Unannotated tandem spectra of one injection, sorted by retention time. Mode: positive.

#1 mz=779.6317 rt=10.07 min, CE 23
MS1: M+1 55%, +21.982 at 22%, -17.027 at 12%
184.073|100
779.629|25
298.746|3
570.312|3
489.110|3
376.297|2
154.068|2
121.948|2
200.895|2
193.829|2
193.960|2

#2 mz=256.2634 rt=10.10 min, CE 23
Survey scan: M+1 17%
256.263|100

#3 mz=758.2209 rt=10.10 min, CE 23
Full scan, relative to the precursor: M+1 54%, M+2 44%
299.062|100
429.088|72
503.107|59
184.073|54
281.051|51
355.070|49
415.036|45
359.028|33
221.084|27
239.095|20
341.019|15
149.045|11
225.044|10
295.103|7
167.055|7
369.121|6
228.961|6
758.225|6

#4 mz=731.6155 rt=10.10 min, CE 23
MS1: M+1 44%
731.615|100
184.074|1
202.089|1

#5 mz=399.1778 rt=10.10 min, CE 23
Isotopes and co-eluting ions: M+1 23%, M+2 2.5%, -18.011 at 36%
381.355|100
116.107|96
330.403|84
72.103|82
374.941|79
222.064|75
110.104|75
134.117|71
120.837|70

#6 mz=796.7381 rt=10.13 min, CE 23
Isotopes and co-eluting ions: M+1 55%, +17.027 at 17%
184.074|100
88.112|82
228.968|46
613.512|39
202.089|34
737.509|32
636.744|22
409.344|22
629.700|21
490.692|20
125.113|20
124.001|17

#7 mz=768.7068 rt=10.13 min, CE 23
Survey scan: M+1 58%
184.074|100
202.089|66
102.128|50
624.367|44
183.939|42
88.112|36
709.478|35
510.539|35
663.191|35
680.519|35
728.694|34
402.169|33
378.281|33
295.132|32
297.795|30
154.179|30

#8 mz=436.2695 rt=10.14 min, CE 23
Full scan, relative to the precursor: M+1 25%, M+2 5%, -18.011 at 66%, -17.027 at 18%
202.090|100
228.964|69
391.891|54
323.862|46
74.088|46

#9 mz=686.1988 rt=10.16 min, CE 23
431.087|100
429.088|41
357.068|34
430.088|29
355.071|24
361.026|19
359.029|19
356.070|18
221.085|16
239.095|12
360.030|11
686.203|10
299.062|9
73.047|7
643.587|7
342.018|7
588.509|6
343.017|6

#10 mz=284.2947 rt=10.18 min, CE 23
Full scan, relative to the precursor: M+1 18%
284.294|100

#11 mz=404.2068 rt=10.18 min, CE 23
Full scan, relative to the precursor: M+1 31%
60.212|100
53.498|98
58.692|93
55.769|92
90.888|91
139.118|88
101.630|88
136.566|87
75.499|86
64.724|85

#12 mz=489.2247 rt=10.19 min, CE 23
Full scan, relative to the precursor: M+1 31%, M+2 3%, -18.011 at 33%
489.225|100
433.250|4
377.188|2
202.089|2
469.942|1
111.122|1
60.907|1
87.961|1
399.999|1
393.192|1

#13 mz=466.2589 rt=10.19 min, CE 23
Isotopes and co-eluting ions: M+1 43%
228.967|100
153.145|49
138.167|49
308.917|48
273.694|47
74.978|45
105.000|43
74.995|43
353.077|43

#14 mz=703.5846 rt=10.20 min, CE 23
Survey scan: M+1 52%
703.584|100
184.073|8
143.882|1
109.915|1
352.679|1
223.809|1
286.767|1

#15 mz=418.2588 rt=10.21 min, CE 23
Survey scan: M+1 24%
228.964|100
265.005|80
179.106|80
407.181|75
393.000|69
197.807|68
206.183|65

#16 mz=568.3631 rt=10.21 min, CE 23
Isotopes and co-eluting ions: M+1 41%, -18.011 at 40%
483.274|100
202.090|83
137.966|43
133.072|36

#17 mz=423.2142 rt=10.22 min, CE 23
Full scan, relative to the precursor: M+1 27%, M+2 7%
423.214|100
228.968|1
231.970|1
78.998|1
50.027|1
115.984|1
197.199|1
385.316|1

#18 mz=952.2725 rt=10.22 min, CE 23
355.070|100
429.087|37
371.101|33
299.061|29
359.028|28
356.072|27
281.051|16
372.103|16
430.089|13
445.120|12
297.082|12
223.064|12
357.066|12
225.043|11
202.089|10
285.009|10
300.061|10
446.121|7

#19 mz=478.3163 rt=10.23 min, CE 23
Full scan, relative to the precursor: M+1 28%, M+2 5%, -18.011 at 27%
202.089|100
228.963|91
410.680|66
188.219|62
71.958|58
228.975|58
326.742|52
268.851|52

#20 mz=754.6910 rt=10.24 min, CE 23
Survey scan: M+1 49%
102.128|100
363.289|32
184.074|31
228.970|30
124.058|20
102.848|19
156.842|18
125.846|18

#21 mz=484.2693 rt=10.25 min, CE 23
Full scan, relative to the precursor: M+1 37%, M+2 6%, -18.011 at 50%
484.274|100
467.358|12
399.178|11
107.967|5
80.095|5
290.076|5
55.915|4
236.784|4

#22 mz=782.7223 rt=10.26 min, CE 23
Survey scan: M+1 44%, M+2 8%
102.128|100
184.073|56
599.500|31
202.090|26
723.490|23
597.567|18
764.742|17
228.961|16
364.420|14
482.661|13
501.052|13
191.964|13

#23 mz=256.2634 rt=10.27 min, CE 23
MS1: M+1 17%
256.263|100

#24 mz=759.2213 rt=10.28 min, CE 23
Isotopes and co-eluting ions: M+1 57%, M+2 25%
184.073|100
299.062|45
430.088|38
504.106|34
281.051|33
202.078|30
429.089|27
300.062|26
359.030|23
503.108|20
416.038|18
355.070|18
415.038|17
356.072|14
221.085|13
149.045|12
360.029|12
341.019|12

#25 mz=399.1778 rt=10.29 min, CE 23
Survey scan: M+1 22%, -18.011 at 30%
399.178|100
202.078|2
134.117|2
116.107|1
381.356|1
380.353|1
127.112|1
228.966|1

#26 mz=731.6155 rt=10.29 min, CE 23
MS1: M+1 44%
731.615|100
202.078|1
184.074|1

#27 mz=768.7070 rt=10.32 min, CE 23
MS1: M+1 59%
184.074|100
228.968|81
586.439|43
653.485|39
587.465|38
373.330|38

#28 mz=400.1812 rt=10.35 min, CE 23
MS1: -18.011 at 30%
400.181|100
148.822|2
355.040|1
116.107|1

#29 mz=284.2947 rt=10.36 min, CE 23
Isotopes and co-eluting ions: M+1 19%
284.295|100

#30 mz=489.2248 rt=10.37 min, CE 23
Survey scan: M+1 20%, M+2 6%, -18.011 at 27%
489.226|100
433.252|3
377.187|2
363.921|1
223.098|1
95.902|1
436.788|1
97.010|1
97.078|1

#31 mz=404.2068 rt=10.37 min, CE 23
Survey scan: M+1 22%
52.073|100
162.837|83
228.973|79
102.058|77
226.270|75
264.241|75
262.112|72

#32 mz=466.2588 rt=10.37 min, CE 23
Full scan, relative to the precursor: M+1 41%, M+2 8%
228.962|100
201.071|73
66.245|70
50.778|66
74.872|66
67.448|63
64.785|61
102.318|61

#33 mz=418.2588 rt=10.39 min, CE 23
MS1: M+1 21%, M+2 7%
297.680|100
228.967|98
301.293|85
193.926|82
167.019|80
225.964|79
116.027|77
107.927|76
184.007|73

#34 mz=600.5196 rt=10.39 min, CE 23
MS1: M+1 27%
228.971|100
84.051|91
301.783|84
73.104|80
544.622|78
105.994|77

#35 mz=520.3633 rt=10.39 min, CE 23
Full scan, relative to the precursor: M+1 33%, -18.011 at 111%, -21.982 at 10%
367.915|100
290.863|92
288.936|91

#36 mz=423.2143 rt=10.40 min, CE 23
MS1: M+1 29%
423.214|100
89.060|2
228.963|1
340.372|1
187.948|1
111.101|1
334.176|1
380.406|1
120.104|1

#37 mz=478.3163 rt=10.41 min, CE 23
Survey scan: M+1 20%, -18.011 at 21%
228.964|100
189.872|72
409.408|58
117.127|57
409.264|56

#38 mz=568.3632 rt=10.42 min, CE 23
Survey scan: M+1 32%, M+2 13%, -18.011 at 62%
483.270|100
170.008|53
309.222|50
217.904|49
60.944|49
466.669|47
487.070|45
228.964|44
470.042|42

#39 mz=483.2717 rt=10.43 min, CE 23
467.358|100
399.177|79
133.086|55
421.940|50
177.113|48
188.833|43
107.967|43
260.873|43
52.968|39
162.887|38
214.766|37
89.060|36
116.052|36
413.486|34

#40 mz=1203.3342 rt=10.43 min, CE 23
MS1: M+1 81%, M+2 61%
355.070|100
299.062|71
429.088|70
221.084|61
356.070|41
281.051|39
239.095|37
431.087|33
357.068|33
430.089|30
359.028|28
225.043|25
149.045|23
415.035|22
295.102|19
503.107|18
300.063|16
341.018|16

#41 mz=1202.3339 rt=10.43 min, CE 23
355.070|100
429.089|77
299.062|56
221.085|44
281.051|32
239.095|32
359.029|30
415.037|27
225.043|21
295.103|18
503.108|16
149.045|15
341.018|15
369.123|8
167.056|6
489.056|5
285.010|5
356.071|5

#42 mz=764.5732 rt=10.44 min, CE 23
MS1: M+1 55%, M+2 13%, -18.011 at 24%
102.128|100
663.452|20
607.391|8
184.074|8
491.373|6
85.101|5
387.289|5
551.328|5
603.531|4
389.959|3
686.688|3
423.012|3
694.599|3
90.105|3
554.614|3
88.978|3
90.101|2

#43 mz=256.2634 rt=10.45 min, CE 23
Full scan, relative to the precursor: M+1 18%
256.263|100

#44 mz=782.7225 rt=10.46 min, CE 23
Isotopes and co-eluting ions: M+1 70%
102.128|100
184.074|35
723.490|16
542.038|15
116.967|14
615.687|14
234.146|13
201.095|13
369.884|13
290.967|12
321.104|12
110.860|12
87.070|12

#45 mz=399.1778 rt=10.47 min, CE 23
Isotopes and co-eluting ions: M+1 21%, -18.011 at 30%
399.178|100
134.118|1
116.107|1
381.356|1
81.070|1
380.351|1
57.070|1

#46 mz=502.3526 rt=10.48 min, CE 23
299.062|100
415.038|87
281.051|83
371.206|64
76.956|63
149.941|61
408.996|57
112.907|50

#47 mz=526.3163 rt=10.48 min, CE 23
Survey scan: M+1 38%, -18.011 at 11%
441.225|100
107.967|44
253.118|37
505.120|36
516.310|34
490.920|34
251.988|32
181.013|31
92.860|30

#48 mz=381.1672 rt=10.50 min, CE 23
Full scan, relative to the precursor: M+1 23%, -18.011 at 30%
381.167|100
295.041|1

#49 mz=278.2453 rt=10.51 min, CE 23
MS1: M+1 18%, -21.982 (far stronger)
278.245|100
202.090|36
125.140|24
165.859|23
61.923|18
118.933|18

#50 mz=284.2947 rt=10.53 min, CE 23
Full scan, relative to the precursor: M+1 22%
284.295|100
202.078|1

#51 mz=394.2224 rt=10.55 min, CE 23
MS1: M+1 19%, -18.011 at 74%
202.078|100
228.965|40
112.907|27
324.127|26
203.084|25
103.102|24
389.325|23
280.736|21

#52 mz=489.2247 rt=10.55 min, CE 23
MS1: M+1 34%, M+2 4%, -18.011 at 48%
489.226|100
202.078|6
433.251|3
377.188|2
228.969|1
305.013|1
432.805|1
203.082|1
184.163|1

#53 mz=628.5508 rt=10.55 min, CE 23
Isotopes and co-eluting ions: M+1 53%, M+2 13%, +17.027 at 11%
202.078|100
228.965|23
474.891|19
66.951|18
535.356|17
477.783|17
78.998|16
429.750|16
469.677|15
406.833|15
149.103|14

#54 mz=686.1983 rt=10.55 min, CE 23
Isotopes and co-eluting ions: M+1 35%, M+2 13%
431.087|100
429.088|51
202.078|44
355.070|37
430.088|35
357.068|32
361.026|30
359.029|23
239.095|21
343.017|19
356.071|18
360.030|18
686.201|18
221.084|12
240.095|9
150.820|8
661.934|7
228.963|7

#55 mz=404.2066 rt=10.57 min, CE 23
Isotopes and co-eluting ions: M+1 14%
202.078|100
228.966|62
325.005|21
143.955|20
177.018|18
103.138|18
59.989|15

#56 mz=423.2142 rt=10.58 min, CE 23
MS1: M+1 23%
423.214|100
89.060|1
228.962|1
293.219|1
254.913|1
89.094|1
103.115|1
170.865|1
173.876|1
335.987|1
419.945|1

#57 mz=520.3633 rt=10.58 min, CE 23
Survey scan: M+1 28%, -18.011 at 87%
63.036|100
225.025|98
192.966|85
510.318|77
97.033|69

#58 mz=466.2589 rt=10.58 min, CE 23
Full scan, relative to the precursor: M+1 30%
81.009|100
279.911|95
255.787|88
198.017|86
61.083|84
62.011|81
298.345|79
80.039|76

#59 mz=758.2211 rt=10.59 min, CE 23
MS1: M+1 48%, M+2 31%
299.061|100
429.089|78
184.073|58
503.107|53
415.037|50
355.070|45
281.051|40
359.028|37
221.084|22
239.096|20
149.045|16
341.017|10
295.104|10
225.044|9
758.218|8
410.454|6
504.016|5
741.169|5

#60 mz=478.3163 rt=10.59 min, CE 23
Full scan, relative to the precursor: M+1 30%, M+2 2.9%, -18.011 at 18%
202.090|100
228.973|58
233.772|49
120.927|45
113.069|42

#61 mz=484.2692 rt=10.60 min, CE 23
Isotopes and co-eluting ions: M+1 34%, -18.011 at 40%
484.274|100
399.178|9
202.090|8
107.967|8
467.358|7
133.086|7
194.943|5
89.060|5
156.175|4
185.078|4

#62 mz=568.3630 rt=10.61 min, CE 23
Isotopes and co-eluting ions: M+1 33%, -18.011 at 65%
483.271|100
202.089|89
538.690|51
532.732|50
71.904|47
66.998|44
494.592|43
391.654|42
77.925|41
389.894|41
135.070|40
183.132|39
104.972|39
140.980|36

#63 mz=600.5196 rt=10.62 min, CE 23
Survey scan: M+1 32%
236.126|100
146.895|83
177.935|75

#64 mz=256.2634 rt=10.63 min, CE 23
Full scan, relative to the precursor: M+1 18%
256.263|100

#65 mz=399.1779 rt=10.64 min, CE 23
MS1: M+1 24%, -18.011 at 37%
399.178|100
134.118|1
116.107|1
381.356|1
380.351|1
127.112|1
228.966|1

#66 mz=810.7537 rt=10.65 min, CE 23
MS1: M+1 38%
102.128|100
184.074|63
751.524|28
228.960|23
174.900|19
127.958|17
570.409|17
405.046|17

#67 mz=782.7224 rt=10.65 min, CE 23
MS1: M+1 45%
102.128|100
184.074|54
202.089|31
723.496|24
110.061|20
332.030|18
91.056|18
599.497|18
97.953|17
84.074|17
344.137|17
441.918|16

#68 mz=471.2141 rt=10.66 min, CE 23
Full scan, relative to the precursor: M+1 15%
471.214|100
237.133|4
405.321|3
219.122|3
345.018|2
416.981|2

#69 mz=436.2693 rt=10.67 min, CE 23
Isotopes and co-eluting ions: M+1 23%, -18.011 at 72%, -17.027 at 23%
228.965|100
57.062|86
128.825|74
203.071|70
69.881|69
78.916|67
203.177|67

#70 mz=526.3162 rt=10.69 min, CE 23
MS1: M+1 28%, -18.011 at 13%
441.224|100
458.359|46
435.144|42
393.964|38

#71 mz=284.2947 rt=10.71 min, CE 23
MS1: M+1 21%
284.294|100

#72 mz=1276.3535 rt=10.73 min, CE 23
355.070|100
221.084|59
299.061|55
429.088|52
356.069|38
239.095|33
281.051|31
359.028|25
149.045|22
225.043|22
430.088|21
415.036|20
295.103|18
300.061|14
416.037|13
341.018|12
360.028|11
503.107|10

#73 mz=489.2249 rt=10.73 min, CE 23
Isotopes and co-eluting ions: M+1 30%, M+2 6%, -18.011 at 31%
489.225|100
433.251|3
377.188|2
202.089|1
228.967|1
239.256|1
60.886|1
418.997|1
459.320|1
309.734|1

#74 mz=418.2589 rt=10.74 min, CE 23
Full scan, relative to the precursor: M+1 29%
144.906|100
129.173|91
103.025|90
353.871|82
228.958|79

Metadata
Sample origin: Homo sapiens
Acquired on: Thermo Orbitrap Exploris 240
Preparation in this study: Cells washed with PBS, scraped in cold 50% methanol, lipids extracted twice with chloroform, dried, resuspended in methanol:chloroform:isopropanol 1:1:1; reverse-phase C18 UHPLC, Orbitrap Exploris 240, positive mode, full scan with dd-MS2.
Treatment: mock infection
Material: cultured fibroblast cells
Strain: HFF-hTERT fibroblasts
Time: 48 hours post infection
Data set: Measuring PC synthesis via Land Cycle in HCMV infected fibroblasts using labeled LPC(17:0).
